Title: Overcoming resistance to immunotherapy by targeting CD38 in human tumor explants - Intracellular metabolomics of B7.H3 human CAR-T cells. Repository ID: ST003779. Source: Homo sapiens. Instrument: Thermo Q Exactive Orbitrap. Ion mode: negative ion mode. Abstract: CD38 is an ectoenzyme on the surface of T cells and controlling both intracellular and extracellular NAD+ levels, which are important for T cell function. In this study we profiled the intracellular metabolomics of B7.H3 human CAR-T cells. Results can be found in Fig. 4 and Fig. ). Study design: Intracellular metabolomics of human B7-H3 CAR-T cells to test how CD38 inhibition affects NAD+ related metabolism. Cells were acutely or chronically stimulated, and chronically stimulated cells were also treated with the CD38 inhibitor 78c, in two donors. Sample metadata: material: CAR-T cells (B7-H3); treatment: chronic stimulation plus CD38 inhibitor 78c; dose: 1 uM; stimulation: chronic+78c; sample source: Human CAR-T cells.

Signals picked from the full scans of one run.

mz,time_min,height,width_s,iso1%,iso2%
189.078,5.44,1.0e6,6,-,-
150.067,5.44,1.0e6,6,-,-
162.067,5.44,9.1e5,6,-,-
187.062,5.44,9.0e5,7,-,-
310.902,5.44,8.6e5,7,-,-
177.078,5.44,8.0e5,7,-,-
119.025,5.44,7.9e5,6,-,-
121.040,5.44,7.9e5,7,-,-
214.073,5.44,7.4e5,8,-,-
161.047,5.44,7.4e5,6,-,-
160.051,5.44,7.3e5,6,-,-
149.047,5.44,6.6e5,7,-,-
166.062,5.44,6.1e5,8,-,-
173.046,5.44,6.0e5,7,-,-
179.057,5.44,6.0e5,8,-,-
124.051,5.44,5.9e5,7,-,-
430.835,5.44,5.8e5,7,-,-
125.035,5.44,5.6e5,7,-,-
184.062,5.44,5.5e5,8,-,-
225.089,5.44,5.5e5,6,-,-
146.036,5.44,5.4e5,8,-,-
152.046,5.44,5.4e5,8,-,-
178.062,5.44,5.3e5,8,-,-
164.046,5.44,5.2e5,9,-,-
194.939,5.44,5.1e5,6,-,-
233.924,5.44,5.1e5,7,-,-
160.062,5.44,5.1e5,7,-,-
133.040,5.44,4.7e5,6,-,-
190.073,5.44,4.7e5,8,-,-
255.099,5.44,4.6e5,8,-,-
212.094,5.44,4.5e5,6,-,-
173.957,5.44,4.2e5,9,-,-
191.057,5.44,4.0e5,7,-,-
188.057,5.44,3.9e5,8,-,-
217.073,5.44,3.9e5,8,-,-
91.030,5.44,3.9e5,7,-,-
176.046,5.44,3.8e5,7,-,-
245.011,5.44,3.8e5,14,-,-
188.986,5.44,3.6e5,14,-,-
180.077,5.44,3.6e5,10,-,-
232.083,5.44,3.5e5,8,-,-
158.047,5.44,3.5e5,8,-,-
239.104,5.44,3.4e5,13,-,-
203.057,5.44,3.4e5,8,-,-
174.078,5.44,3.3e5,6,-,-
110.036,5.44,3.2e5,8,-,-
226.073,5.44,3.1e5,6,-,-
213.078,5.44,3.1e5,26,-,-
150.030,5.44,3.1e5,8,-,-
164.083,5.44,3.0e5,8,-,-
275.057,5.44,3.0e5,9,-,-
199.062,5.44,3.0e5,15,-,-
120.020,5.44,2.9e5,7,-,-
172.080,5.44,2.9e5,14,-,-
169.052,5.44,2.9e5,8,-,-
165.078,5.44,2.8e5,5,-,-
294.110,5.44,2.7e5,12,-,-
219.088,5.44,2.6e5,7,-,-
207.088,5.44,2.6e5,6,-,-
217.084,5.44,2.6e5,7,-,-
256.026,5.44,2.5e5,12,-,-
237.051,5.44,2.5e5,7,-,-
215.093,5.44,2.5e5,16,-,-
190.062,5.44,2.2e5,16,-,-
177.041,5.44,2.2e5,7,-,-
127.051,5.44,2.2e5,8,-,-
201.089,5.44,2.2e5,9,-,-
162.078,5.44,2.2e5,7,-,-
271.094,5.44,2.1e5,8,-,-
162.031,5.44,2.0e5,9,-,-
100.004,5.44,2.0e5,12,-,-
213.051,5.44,1.9e5,69,-,-
208.072,5.44,1.7e5,8,-,-
176.057,5.44,1.7e5,7,-,-
291.052,5.44,1.7e5,13,-,-
283.094,5.44,1.7e5,9,-,-
215.068,5.44,1.6e5,10,-,-
328.980,5.46,1.0e6,16,11,-
347.042,5.46,6.7e5,14,-,-
327.985,5.46,2.4e5,16,-,-
308.098,5.46,1.7e5,31,-,-
98.025,5.47,1.3e6,63,-,-
244.051,5.47,1.1e6,9,-,-
108.020,5.47,1.0e6,7,-,-
173.026,5.47,8.2e5,13,-,-
127.003,5.47,5.1e5,26,-,-
461.074,5.47,4.5e5,13,-,-
84.045,5.47,4.5e5,56,-,-
301.073,5.47,4.2e5,13,-,-
319.047,5.47,3.5e5,14,-,-
90.010,5.47,3.3e5,7,-,-
92.025,5.47,3.1e5,9,-,-
97.040,5.47,2.9e5,13,-,-
303.070,5.47,2.7e5,15,-,-
259.056,5.47,2.5e5,48,-,-
346.046,5.47,2.2e5,13,-,-
172.030,5.47,2.0e5,12,-,-
321.063,5.47,2.0e5,12,-,-
300.041,5.47,1.9e5,12,-,-
99.009,5.49,5.5e5,26,-,-
199.072,5.49,4.9e5,63,-,-
307.056,5.49,4.7e5,31,-,-
246.033,5.49,4.0e5,26,-,-
352.088,5.49,2.0e5,52,-,-
170.009,5.49,1.9e5,27,-,-
125.900,5.49,1.7e5,19,-,-
301.037,5.51,7.5e5,13,11,-
218.067,5.51,4.4e5,45,-,-
301.056,5.51,2.2e5,50,-,-
165.040,5.53,9.3e5,38,-,-
136.101,5.53,7.3e5,16,-,-
244.063,5.53,5.7e5,9,-,-
164.056,5.53,3.8e5,27,-,-
154.051,5.53,3.5e5,40,-,-
224.093,5.53,3.2e5,15,-,-
327.033,5.53,2.2e5,30,-,-
217.052,5.53,2.2e5,10,-,-
327.100,5.53,1.9e5,13,-,-
231.109,5.55,3.4e5,14,-,-
351.019,5.55,1.7e5,35,-,-
228.099,5.59,2.9e5,19,-,-
273.061,5.61,1.9e5,69,-,-
329.051,5.63,2.4e5,57,-,-
347.061,5.63,1.7e5,37,-,-
125.900,5.63,1.7e5,15,-,-
331.067,5.63,1.7e5,76,-,-
71.014,5.65,7.8e5,43,-,-
300.053,5.65,3.2e5,27,-,-
318.063,5.67,1.6e5,30,-,-
198.040,5.69,7.1e5,49,10,-
90.027,5.69,3.8e5,36,-,-
116.035,5.71,4.0e5,19,-,-
131.036,5.80,1.4e6,5,-,-
157.051,5.80,1.2e6,5,-,-
148.051,5.80,1.2e6,5,-,-
163.062,5.80,1.1e6,5,-,-
118.041,5.80,1.1e6,5,-,-
133.052,5.80,1.0e6,5,-,-
159.067,5.80,9.5e5,5,-,-
175.062,5.80,8.6e5,5,-,-
135.056,5.80,8.3e5,5,-,-
130.041,5.80,7.7e5,8,-,-
134.036,5.80,7.3e5,5,-,-
122.036,5.80,7.3e5,5,-,-
232.924,5.80,7.1e5,7,-,-
120.056,5.80,6.5e5,5,-,-
147.067,5.80,6.4e5,5,-,-
136.051,5.80,6.4e5,5,-,-
189.078,5.80,5.7e5,6,-,-
198.078,5.80,5.6e5,5,-,-
162.067,5.80,5.4e5,6,-,-
150.067,5.80,4.8e5,5,-,-
186.078,5.80,4.8e5,5,-,-
200.094,5.80,4.8e5,7,-,-
187.062,5.80,4.7e5,5,-,-
202.073,5.80,4.4e5,5,-,-
216.089,5.80,4.3e5,7,-,-
177.078,5.80,4.2e5,8,-,-
172.062,5.80,4.1e5,5,-,-
214.073,5.80,4.0e5,6,-,-
105.046,5.80,3.8e5,5,-,-
210.078,5.80,3.7e5,7,-,-
173.083,5.80,3.5e5,8,-,-
160.051,5.80,3.5e5,8,-,-
201.078,5.80,3.5e5,5,-,-
161.046,5.80,3.4e5,6,-,-
225.089,5.80,3.4e5,8,-,-
257.077,5.80,3.2e5,17,-,-
108.020,5.80,3.2e5,7,-,-
185.083,5.80,3.2e5,12,-,-
149.046,5.80,2.6e5,5,-,-
138.067,5.80,1.9e5,5,-,-
242.104,5.80,1.9e5,6,-,-
261.042,5.80,1.7e5,7,-,-
312.120,5.80,1.6e5,22,-,-
294.993,5.86,7.3e5,85,-,-
186.045,5.86,3.9e5,15,-,-
344.976,5.86,3.2e5,29,-,-
146.017,5.88,1.9e5,45,-,-
111.020,5.92,3.4e5,18,-,-
171.041,5.92,1.6e5,15,-,-
301.020,5.94,1.0e6,29,-,-
161.009,5.94,5.0e5,40,-,-
206.067,5.96,4.1e5,33,-,-
319.030,5.96,1.8e5,37,-,-
267.073,6.00,2.7e5,18,-,-
112.988,6.00,2.3e5,8,-,-
337.041,6.02,1.3e6,29,13,4
293.997,6.02,2.0e5,73,-,-
215.067,6.02,1.7e5,16,-,-
172.025,6.04,1.1e6,28,7,-
364.052,6.04,9.8e5,22,-,-
205.035,6.04,2.8e5,34,-,-
395.073,6.06,1.9e5,34,-,-
270.942,6.12,1.6e5,48,-,-
228.993,6.14,1.9e5,28,-,-
275.088,6.14,1.6e5,15,-,-
142.998,6.15,9.1e5,11,-,-
132.056,6.17,9.3e5,5,-,-
232.924,6.17,6.2e5,5,-,-
